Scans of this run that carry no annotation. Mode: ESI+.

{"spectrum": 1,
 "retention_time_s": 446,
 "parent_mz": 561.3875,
 "peak_list": [[559.288, 100], [477.231, 23], [237.032, 20], [227.125, 19], [439.348, 19], [125.056, 17], [93.066, 16], [121.103, 16], [188.982, 16], [313.268, 16]]}

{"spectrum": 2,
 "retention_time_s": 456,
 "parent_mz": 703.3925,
 "peak_list": [[703.400, 100], [491.262, 27], [453.215, 11], [492.265, 7], [307.226, 6], [135.117, 5], [209.118, 5], [313.275, 4], [543.358, 4], [335.252, 4], [469.279, 4], [454.214, 4], [235.129, 4], [115.036, 3], [308.226, 3], [215.176, 3], [95.088, 3], [447.234, 3], [621.355, 3], [127.037, 3]]}

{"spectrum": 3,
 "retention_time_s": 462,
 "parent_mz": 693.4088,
 "peak_list": [[691.403, 100], [513.359, 26], [281.176, 26], [121.100, 16], [307.225, 16], [519.293, 15], [413.170, 13], [514.354, 13], [207.136, 13], [133.103, 12], [147.114, 11], [145.098, 10], [171.116, 10], [95.085, 9], [285.094, 8], [161.132, 8], [524.492, 8], [693.401, 7], [91.038, 6], [335.257, 6], [691.245, 6], [521.500, 6], [225.154, 6], [520.280, 5], [308.224, 5], [97.062, 5], [393.303, 5], [515.346, 5]]}

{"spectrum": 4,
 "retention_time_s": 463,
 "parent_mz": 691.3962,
 "peak_list": [[691.400, 100], [513.354, 29], [519.290, 25], [281.175, 20], [307.224, 16], [121.102, 13], [602.023, 11], [514.362, 10], [161.132, 9], [413.174, 9], [539.999, 8], [107.086, 8], [147.115, 8], [335.256, 7], [207.142, 7], [171.115, 7], [233.187, 7], [308.231, 7], [149.132, 7], [301.092, 7], [283.081, 6], [520.018, 6], [159.117, 5], [414.171, 5], [520.300, 5], [109.098, 5], [457.986, 5], [529.355, 5]]}

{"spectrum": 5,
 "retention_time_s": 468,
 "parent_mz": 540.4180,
 "peak_list": [[340.319, 100], [283.261, 61], [102.089, 25], [341.325, 20], [123.115, 13], [284.269, 9], [366.342, 8], [128.106, 7], [257.268, 6], [314.277, 6], [121.104, 5], [300.294, 5], [95.082, 5], [268.982, 5], [378.772, 4], [96.089, 4]]}

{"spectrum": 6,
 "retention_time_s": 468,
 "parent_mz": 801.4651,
 "peak_list": [[801.474, 100], [491.263, 19], [798.442, 10], [799.482, 10], [333.213, 8], [551.280, 7], [492.266, 6], [639.404, 6], [306.280, 6], [237.110, 6], [313.266, 6], [333.193, 6], [387.921, 5], [189.125, 5], [143.079, 5], [358.118, 5]]}

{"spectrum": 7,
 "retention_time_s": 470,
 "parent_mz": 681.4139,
 "peak_list": [[241.144, 100], [335.257, 42], [167.107, 21], [121.101, 19], [501.358, 19], [261.223, 17], [139.111, 16], [336.259, 16], [622.037, 12], [508.502, 10], [242.149, 10], [243.208, 9], [95.085, 8], [361.231, 7], [262.223, 7], [131.082, 7], [345.236, 7], [243.052, 6], [109.100, 6], [93.066, 5], [107.080, 5], [138.063, 5], [213.163, 5], [317.255, 5], [122.105, 5], [509.506, 5], [241.107, 5], [211.095, 5]]}

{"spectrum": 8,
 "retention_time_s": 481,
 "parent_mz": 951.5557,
 "peak_list": [[335.257, 100], [529.392, 42], [569.420, 20], [336.262, 15], [530.400, 14], [413.221, 13], [609.448, 10], [269.177, 10], [570.431, 9], [261.219, 8], [173.044, 8], [610.459, 8], [229.146, 7], [529.336, 7], [339.181, 7], [195.137, 6], [489.356, 6], [335.179, 6], [479.294, 5], [275.206, 5], [119.084, 5], [173.132, 5], [571.428, 5], [454.242, 5], [691.457, 5], [191.140, 5], [627.465, 5], [453.271, 4]]}

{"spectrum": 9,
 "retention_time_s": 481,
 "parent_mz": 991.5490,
 "peak_list": [[991.559, 100], [681.340, 6], [467.215, 4], [335.266, 4], [610.459, 3], [310.221, 3], [584.671, 3]]}

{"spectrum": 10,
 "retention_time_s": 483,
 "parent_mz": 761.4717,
 "peak_list": [[759.430, 100], [307.228, 21], [275.199, 19], [519.290, 13], [349.233, 12], [308.225, 12], [184.069, 11], [335.257, 11], [481.204, 10], [520.311, 9], [239.120, 9], [149.126, 8], [121.102, 8], [119.089, 7], [336.273, 6], [581.412, 6], [490.371, 6], [161.118, 6], [189.097, 6], [123.115, 6], [149.095, 6], [185.130, 6], [145.099, 6], [350.248, 6], [582.430, 5], [172.101, 5], [263.164, 5], [339.043, 5]]}

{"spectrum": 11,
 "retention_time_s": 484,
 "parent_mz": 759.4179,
 "peak_list": [[184.072, 100], [307.231, 98], [519.295, 90], [275.199, 87], [349.239, 49], [257.186, 43], [335.255, 39], [481.206, 32], [159.108, 24], [185.123, 23], [215.177, 23], [227.125, 22], [171.113, 22], [491.378, 22], [582.414, 22], [109.101, 21], [184.048, 21], [247.178, 21], [622.033, 20], [643.997, 20], [133.100, 19], [110.098, 19], [276.204, 18], [350.237, 18], [581.411, 17]]}

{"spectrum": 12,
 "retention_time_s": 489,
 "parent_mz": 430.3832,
 "peak_list": [[311.292, 100], [337.203, 41], [312.296, 32], [319.191, 12], [85.027, 9], [338.213, 8], [102.087, 7], [317.172, 5], [313.307, 5], [128.990, 5], [339.210, 4], [95.082, 4]]}

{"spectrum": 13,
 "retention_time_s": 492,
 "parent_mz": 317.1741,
 "peak_list": [[317.177, 100], [245.107, 15], [165.007, 14], [146.994, 12], [297.131, 12], [187.112, 8], [257.108, 7], [203.060, 7], [109.101, 6], [179.020, 6], [227.097, 6], [187.078, 5], [217.131, 5], [213.123, 5], [221.081, 5], [128.983, 5], [171.082, 4], [105.065, 4], [204.067, 4], [287.145, 4], [167.976, 4]]}

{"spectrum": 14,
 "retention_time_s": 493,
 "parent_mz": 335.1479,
 "peak_list": [[189.005, 100], [140.984, 58], [174.989, 55], [185.009, 50], [154.999, 47], [191.001, 46], [166.999, 40], [169.018, 38], [170.993, 34], [131.001, 32], [157.017, 29], [164.998, 29], [176.986, 28], [142.978, 24], [168.993, 24], [163.006, 23], [209.010, 22], [172.991, 21], [143.001, 21], [186.990, 20], [153.991, 18], [203.018, 18], [205.017, 17], [227.041, 17], [165.019, 17], [181.015, 16], [132.996, 16], [213.007, 16]]}

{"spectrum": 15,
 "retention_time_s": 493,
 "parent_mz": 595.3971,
 "peak_list": [[317.179, 100], [335.189, 99], [318.181, 18], [336.193, 17], [358.203, 4], [337.193, 3], [353.197, 2]]}

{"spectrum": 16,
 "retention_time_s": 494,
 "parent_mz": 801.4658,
 "peak_list": [[801.475, 100], [491.261, 18], [551.280, 6], [333.202, 5], [492.266, 5], [520.265, 2], [799.458, 2], [519.284, 2], [523.250, 2], [307.228, 2], [552.280, 1], [493.265, 1], [639.424, 1], [798.440, 1], [283.024, 1], [689.380, 1], [663.376, 1], [334.204, 1], [243.085, 1], [85.027, 1], [109.027, 1], [469.286, 1], [121.099, 1], [521.264, 1], [335.218, 1], [621.423, 1], [523.161, 1], [119.085, 1]]}

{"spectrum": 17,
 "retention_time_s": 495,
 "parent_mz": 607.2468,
 "peak_list": [[607.252, 100], [579.259, 27], [547.230, 27], [548.237, 14], [332.146, 10], [580.261, 10], [519.230, 10], [333.148, 7], [520.242, 6], [473.200, 5], [474.204, 4], [491.205, 3], [447.200, 3], [330.135, 3], [475.209, 2], [281.064, 2], [546.245, 2], [551.259, 2], [327.156, 2], [491.169, 2], [534.216, 2], [197.089, 2], [549.255, 2], [301.095, 2], [461.185, 2], [326.086, 2], [191.068, 2], [463.210, 2]]}

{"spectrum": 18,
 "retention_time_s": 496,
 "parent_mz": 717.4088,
 "peak_list": [[717.417, 100], [519.294, 31], [439.196, 17], [335.182, 9], [221.119, 8], [580.263, 7], [440.198, 7], [441.156, 6], [317.183, 6], [133.104, 5], [625.249, 5], [184.069, 5], [521.284, 4], [273.078, 4], [581.279, 4], [335.249, 4], [318.167, 3]]}

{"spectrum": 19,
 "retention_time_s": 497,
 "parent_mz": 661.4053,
 "peak_list": [[661.414, 100], [589.362, 21], [343.224, 8], [222.108, 6], [590.352, 6], [417.257, 5], [269.146, 5], [476.263, 5], [501.353, 5], [462.255, 5], [495.263, 5], [658.386, 4], [183.060, 4], [335.209, 4], [215.181, 4], [163.115, 4], [461.301, 4], [477.289, 4], [318.174, 4], [519.251, 4]]}

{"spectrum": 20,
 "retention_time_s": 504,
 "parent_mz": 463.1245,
 "peak_list": [[225.042, 100], [299.061, 95], [223.063, 48], [300.062, 25], [281.051, 18], [226.041, 17], [285.009, 13], [227.038, 11], [207.030, 10], [224.065, 10], [301.060, 9], [283.034, 6], [286.010, 5], [355.069, 4], [167.055, 4], [266.997, 4], [168.054, 4], [169.037, 3], [149.043, 3], [282.055, 3], [297.085, 3], [243.048, 2], [302.064, 2], [208.030, 2], [287.008, 2], [109.099, 2]]}

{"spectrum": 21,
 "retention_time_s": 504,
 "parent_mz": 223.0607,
 "peak_list": [[190.999, 100], [207.034, 68], [209.008, 67], [208.984, 29], [177.952, 25], [178.963, 25], [159.945, 24], [132.959, 18], [101.950, 18], [154.990, 18], [156.995, 18], [155.982, 17]]}

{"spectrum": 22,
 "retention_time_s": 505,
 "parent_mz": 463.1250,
 "peak_list": [[225.042, 100], [299.061, 82], [223.063, 41], [300.061, 23], [226.044, 18], [285.009, 13], [281.051, 12], [301.058, 10], [283.029, 10], [227.023, 8], [207.033, 8], [167.055, 7], [224.063, 7], [355.073, 4], [282.053, 4], [286.010, 3], [284.028, 3], [359.029, 3], [266.998, 2], [303.018, 2]]}

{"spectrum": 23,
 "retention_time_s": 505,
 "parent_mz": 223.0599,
 "peak_list": [[209.010, 100], [191.003, 78], [169.034, 56], [207.033, 52], [155.970, 38], [177.965, 31], [208.032, 25], [211.012, 25], [210.010, 24], [171.014, 22], [132.961, 20], [192.005, 19], [167.042, 18], [196.975, 17], [105.068, 17]]}

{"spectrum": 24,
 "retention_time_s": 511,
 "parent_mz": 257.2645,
 "peak_list": [[246.907, 100], [228.888, 70], [88.074, 60], [133.975, 58], [107.085, 46], [130.120, 40]]}

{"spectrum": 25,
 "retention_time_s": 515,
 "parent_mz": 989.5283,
 "peak_list": [[681.340, 100], [711.340, 68], [877.547, 66], [682.363, 65], [251.128, 64]]}

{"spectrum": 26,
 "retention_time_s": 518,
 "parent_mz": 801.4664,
 "peak_list": [[801.472, 100], [519.296, 13], [523.249, 11], [799.456, 8], [524.254, 5], [520.267, 4], [159.118, 4], [261.221, 3], [305.172, 3], [244.130, 3], [335.263, 3], [525.204, 3], [385.165, 3], [539.470, 3]]}

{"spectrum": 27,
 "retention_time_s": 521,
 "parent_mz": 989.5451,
 "peak_list": [[989.543, 100], [711.318, 10], [681.346, 9], [335.251, 9], [191.105, 6], [682.338, 6], [445.250, 5], [721.192, 5], [121.099, 4], [464.242, 4], [644.033, 4], [987.577, 4]]}

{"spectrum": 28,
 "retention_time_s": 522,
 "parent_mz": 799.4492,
 "peak_list": [[492.270, 100], [491.254, 84], [523.259, 59], [519.293, 43], [189.113, 34], [797.456, 34], [184.073, 33], [549.256, 30], [493.304, 29], [331.177, 27], [333.201, 26], [307.220, 25], [291.186, 24]]}

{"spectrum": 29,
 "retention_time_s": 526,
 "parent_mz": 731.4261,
 "peak_list": [[731.437, 100], [519.297, 18], [453.207, 17], [520.301, 10], [184.068, 9], [231.202, 5], [621.282, 4], [195.115, 4], [185.129, 4]]}

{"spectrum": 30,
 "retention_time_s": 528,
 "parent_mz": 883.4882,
 "peak_list": [[313.263, 100], [627.240, 85], [659.358, 82]]}

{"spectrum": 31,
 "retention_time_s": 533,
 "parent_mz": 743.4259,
 "peak_list": [[743.435, 100], [465.207, 14], [519.292, 14], [335.253, 8], [520.295, 6], [466.209, 6], [581.397, 4], [133.100, 4], [247.135, 3], [109.065, 3], [121.099, 3], [243.086, 3], [189.121, 3], [281.174, 3], [313.205, 3], [106.075, 3], [184.080, 3], [135.117, 3], [173.042, 3], [80.945, 3], [195.097, 2], [109.097, 2], [91.041, 2], [146.103, 2], [212.145, 2], [332.226, 2], [125.075, 2], [155.937, 2]]}

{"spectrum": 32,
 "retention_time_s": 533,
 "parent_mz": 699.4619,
 "peak_list": [[313.274, 100], [281.176, 95], [519.403, 62], [207.134, 44], [147.117, 34], [171.119, 30], [520.411, 28], [314.278, 22], [282.175, 22], [580.272, 14], [313.236, 13], [145.104, 10], [622.037, 9], [179.144, 9], [208.138, 9], [189.125, 8], [119.081, 8], [131.083, 8], [161.133, 8], [267.090, 8], [575.507, 8], [133.100, 8], [123.116, 7], [581.285, 7], [129.069, 7], [521.405, 7], [107.086, 7], [371.150, 6]]}

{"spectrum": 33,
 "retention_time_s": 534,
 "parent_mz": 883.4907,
 "peak_list": [[883.501, 100], [627.270, 7], [659.364, 4], [660.370, 3], [744.439, 2], [743.432, 2], [221.070, 2], [629.259, 2], [207.134, 2], [628.264, 2], [313.273, 1], [721.441, 1]]}

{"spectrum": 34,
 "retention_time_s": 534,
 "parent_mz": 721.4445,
 "peak_list": [[335.258, 100], [541.387, 75], [281.173, 60], [207.137, 31], [542.391, 31], [147.115, 23], [336.264, 20], [171.117, 18], [261.221, 15], [189.127, 15], [161.128, 13], [282.181, 8], [105.069, 8], [121.101, 7], [107.085, 7], [135.116, 7], [208.139, 7], [317.247, 5], [172.121, 5], [109.101, 5], [93.068, 4], [145.103, 4], [243.213, 4], [337.266, 4], [119.087, 4], [543.395, 4], [133.096, 4], [173.124, 3]]}

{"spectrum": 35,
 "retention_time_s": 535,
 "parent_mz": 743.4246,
 "peak_list": [[743.434, 100], [519.292, 18], [465.209, 9], [520.294, 6], [247.126, 3], [466.206, 2], [335.260, 2], [243.089, 2], [581.379, 1], [281.173, 1], [145.048, 1], [521.298, 1], [147.117, 1], [263.097, 1], [363.256, 1], [161.135, 1], [159.117, 1], [499.188, 1], [96.087, 1], [357.251, 1], [127.038, 1], [149.132, 1], [563.373, 1], [582.370, 1], [209.077, 1], [97.029, 1], [740.508, 1], [497.317, 1]]}

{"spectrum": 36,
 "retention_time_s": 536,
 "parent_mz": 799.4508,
 "peak_list": [[799.459, 100], [491.263, 23], [492.264, 6], [331.190, 6], [549.268, 6], [743.436, 2], [550.272, 2], [332.191, 1], [121.097, 1], [637.400, 1], [184.072, 1], [273.193, 1], [493.262, 1], [307.232, 1], [387.210, 1], [127.034, 1], [281.099, 1], [357.145, 1], [313.282, 1], [523.245, 1], [744.453, 1], [245.157, 1], [492.207, 1], [435.232, 1], [349.169, 1], [91.042, 1], [147.115, 1], [185.036, 1]]}

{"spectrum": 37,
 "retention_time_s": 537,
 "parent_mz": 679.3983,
 "peak_list": [[307.223, 100], [211.132, 96], [508.507, 85], [193.122, 82], [509.507, 37], [175.107, 26], [308.231, 26], [517.350, 26], [131.083, 25], [212.135, 22], [285.164, 21], [121.098, 21], [95.082, 20], [661.404, 16], [147.114, 14], [267.160, 13], [215.178, 12], [157.105, 12], [181.122, 12], [490.497, 11], [194.136, 11], [355.169, 10], [127.036, 10], [255.135, 10], [337.164, 10], [518.346, 9], [135.116, 8], [229.141, 8]]}

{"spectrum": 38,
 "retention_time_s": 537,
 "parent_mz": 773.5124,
 "peak_list": [[259.206, 100], [335.259, 73], [611.471, 57], [307.220, 43], [333.242, 35], [336.259, 35], [161.130, 32], [241.196, 30], [612.468, 28], [173.135, 21], [175.146, 20], [147.117, 18], [184.075, 18], [291.191, 17], [149.132, 16], [261.224, 16], [119.085, 16], [187.149, 16], [365.232, 16], [242.199, 15], [185.130, 15], [107.083, 13], [301.221, 13], [109.102, 13], [273.185, 13], [159.118, 12], [517.356, 12], [105.066, 12]]}

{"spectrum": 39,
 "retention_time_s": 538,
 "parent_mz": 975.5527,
 "peak_list": [[681.348, 100], [697.341, 94], [682.348, 60], [336.261, 46], [698.340, 34]]}

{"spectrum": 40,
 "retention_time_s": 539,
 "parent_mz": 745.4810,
 "peak_list": [[743.434, 100], [333.240, 31], [307.228, 28], [583.432, 18], [259.205, 17], [465.206, 16], [147.118, 15], [519.292, 10], [308.228, 9], [335.259, 9], [161.134, 8], [743.346, 7], [133.098, 6], [584.450, 6], [135.078, 6], [125.093, 6], [213.162, 6], [581.393, 6], [159.115, 6], [247.131, 6], [131.085, 5], [135.110, 5], [205.156, 5], [184.071, 5], [260.210, 5], [466.204, 5], [281.172, 5], [145.103, 5]]}

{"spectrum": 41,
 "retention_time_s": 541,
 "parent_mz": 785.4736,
 "peak_list": [[184.072, 100], [185.073, 13], [306.282, 9], [491.262, 8], [313.281, 7], [124.998, 7], [315.194, 6], [95.042, 5], [163.147, 5], [184.024, 5], [335.271, 5], [224.964, 5]]}

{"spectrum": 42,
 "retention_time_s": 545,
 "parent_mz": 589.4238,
 "peak_list": [[589.431, 100], [348.258, 21], [558.016, 14], [366.263, 11], [334.240, 9], [124.003, 9], [352.248, 8], [95.015, 5], [205.154, 5], [266.289, 5]]}

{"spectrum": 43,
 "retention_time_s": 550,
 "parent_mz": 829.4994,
 "peak_list": [[829.501, 100], [519.295, 18], [567.546, 9], [566.556, 8], [333.204, 6], [827.553, 6], [663.366, 6], [551.291, 5], [520.297, 4], [337.206, 4], [352.198, 3], [97.063, 2], [826.419, 2], [285.141, 2], [385.154, 2], [826.507, 2], [314.017, 2], [743.454, 2], [568.556, 2]]}

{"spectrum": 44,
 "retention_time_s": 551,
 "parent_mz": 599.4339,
 "peak_list": [[337.205, 100], [319.195, 27], [338.209, 25], [221.150, 19], [157.100, 18], [171.116, 14], [203.138, 12], [165.093, 12], [121.100, 11], [185.133, 11], [233.154, 11], [145.100, 11], [159.115, 10], [355.212, 10], [143.085, 9], [183.116, 8], [209.133, 7], [303.197, 7], [237.161, 7], [213.127, 7], [133.097, 7], [195.122, 6], [169.096, 6], [211.149, 6], [181.124, 6], [299.198, 6], [160.088, 6], [197.129, 6]]}

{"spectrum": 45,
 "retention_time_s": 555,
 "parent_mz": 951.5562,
 "peak_list": [[335.259, 100], [219.173, 65], [609.452, 40], [275.199, 30], [610.451, 24], [336.261, 23], [349.239, 18], [220.175, 8], [276.203, 7], [350.239, 7], [201.167, 5], [257.192, 4], [133.099, 3], [261.223, 3], [611.475, 3], [173.120, 3], [203.140, 3], [351.238, 2], [247.207, 2], [609.343, 2], [179.146, 2], [579.056, 2], [248.212, 2], [337.259, 2], [109.065, 2]]}

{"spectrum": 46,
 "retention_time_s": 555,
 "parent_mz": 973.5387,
 "peak_list": [[973.549, 100], [681.351, 9], [970.566, 8], [971.591, 7], [969.578, 7], [682.355, 4], [113.062, 3], [830.506, 3], [714.335, 2], [133.107, 2], [683.358, 2]]}

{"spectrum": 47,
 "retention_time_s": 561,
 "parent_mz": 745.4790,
 "peak_list": [[307.226, 100], [259.205, 74], [583.433, 63], [333.242, 54], [308.230, 29], [584.436, 29], [241.193, 21], [147.117, 20], [135.115, 20], [145.101, 18], [260.209, 17], [173.131, 17], [121.098, 17], [159.115, 17], [231.173, 16], [133.101, 15], [161.133, 14], [565.425, 12], [335.261, 12], [213.161, 11], [334.247, 11], [175.147, 11], [215.179, 11], [93.068, 11], [585.442, 10], [171.116, 10], [109.100, 9], [199.149, 9]]}

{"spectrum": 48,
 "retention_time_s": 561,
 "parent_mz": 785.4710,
 "peak_list": [[785.479, 100], [491.261, 24], [184.072, 11], [535.287, 9], [492.262, 6], [536.297, 3], [307.228, 2], [507.251, 2], [609.451, 2], [335.257, 2], [469.277, 2], [519.291, 2], [135.115, 2], [243.078, 1], [333.236, 1], [185.077, 1], [91.041, 1], [133.100, 1], [161.136, 1], [261.220, 1], [493.270, 1], [520.305, 1], [333.170, 1], [148.005, 1], [231.166, 1], [109.102, 1], [259.199, 1], [187.091, 1]]}

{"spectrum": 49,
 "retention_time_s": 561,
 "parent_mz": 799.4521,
 "peak_list": [[799.459, 100], [521.234, 10], [522.228, 8], [519.299, 7], [303.155, 6], [335.255, 5], [520.305, 5], [184.071, 4], [349.231, 3], [349.154, 3], [425.277, 3], [217.114, 3], [637.387, 3], [243.086, 3], [134.096, 3]]}

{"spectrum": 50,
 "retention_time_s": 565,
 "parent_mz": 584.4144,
 "peak_list": [[145.100, 100], [157.099, 89], [197.131, 71], [209.132, 71], [143.084, 66], [171.116, 60], [195.116, 56], [133.099, 52], [207.116, 50], [147.115, 50], [167.107, 49], [119.083, 47], [183.114, 47], [221.131, 47], [159.116, 47], [131.083, 46], [558.017, 46], [121.100, 46], [169.098, 41], [105.069, 39], [211.147, 38], [233.134, 37], [185.132, 32], [184.122, 32], [199.145, 29], [223.149, 28], [156.093, 27], [173.132, 26]]}

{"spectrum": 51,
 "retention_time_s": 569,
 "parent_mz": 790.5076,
 "peak_list": [[335.255, 100], [609.450, 20], [336.262, 19], [529.385, 18], [787.483, 18], [275.197, 15], [149.133, 14], [261.215, 14], [269.174, 14], [155.105, 13], [121.098, 13], [569.415, 12], [489.351, 11], [229.140, 11], [309.201, 11], [135.113, 10], [107.085, 10], [195.133, 9], [229.199, 9], [161.136, 9], [291.193, 9], [159.116, 9], [209.076, 9], [257.193, 9], [213.149, 8], [187.083, 8], [105.067, 8], [127.037, 8]]}

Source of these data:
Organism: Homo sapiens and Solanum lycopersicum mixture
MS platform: maXis
Sample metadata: material: mixture of human serum (NIST SRM 1950), human fecal extracts and tomato seedling extract; extract: 70/30 methanol/water, SPE Oasis HLB; serum percent: 25
Title: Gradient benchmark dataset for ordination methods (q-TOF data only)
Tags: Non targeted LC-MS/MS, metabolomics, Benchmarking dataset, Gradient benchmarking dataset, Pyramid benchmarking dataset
